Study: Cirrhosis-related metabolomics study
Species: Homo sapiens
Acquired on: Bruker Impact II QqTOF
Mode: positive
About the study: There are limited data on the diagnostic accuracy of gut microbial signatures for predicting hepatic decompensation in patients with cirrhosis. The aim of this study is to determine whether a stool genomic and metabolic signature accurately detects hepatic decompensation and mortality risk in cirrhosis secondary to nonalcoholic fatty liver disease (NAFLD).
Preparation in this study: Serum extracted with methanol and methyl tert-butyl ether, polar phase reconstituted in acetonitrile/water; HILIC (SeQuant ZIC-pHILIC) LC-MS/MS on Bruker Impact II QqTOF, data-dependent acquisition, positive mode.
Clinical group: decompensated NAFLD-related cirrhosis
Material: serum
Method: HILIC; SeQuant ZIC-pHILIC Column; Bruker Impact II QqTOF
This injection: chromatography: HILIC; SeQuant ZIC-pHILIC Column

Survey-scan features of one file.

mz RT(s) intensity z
759.538 136 3.7e3 -
831.585 136 3.2e3 1
875.615 136 2.9e3 -
846.596 136 2.7e3 -
500.353 136 2.7e3 -
171.107 139 1.9e4 1
386.282 139 1.8e4 1
342.256 139 1.5e4 1
281.203 139 1.4e4 -
237.176 139 1.1e4 -
325.229 139 8.4e3 -
214.186 139 6.2e3 -
278.203 139 6.1e3 -
420.267 139 4.5e3 -
530.366 139 3.7e3 -
486.336 139 3.5e3 -
298.230 139 3.2e3 -
774.548 139 3.1e3 -
97.105 139 3.1e3 -
261.176 142 4.0e4 1
243.165 142 1.6e4 1
189.118 142 1.3e4 -
125.101 142 1.1e4 -
416.293 142 9.4e3 1
406.251 142 6.4e3 -
460.318 142 6.3e3 -
547.226 142 6.0e3 -
389.225 142 5.2e3 -
574.390 142 4.9e3 1
273.177 142 4.7e3 -
403.240 142 4.5e3 -
504.345 142 4.1e3 -
442.309 142 3.4e3 -
255.166 142 3.0e3 -
200.171 142 2.8e3 -
750.508 142 2.7e3 -
701.497 142 2.7e3 -
247.160 145 2.7e5 1
229.150 145 2.3e5 1
264.188 145 2.4e4 1
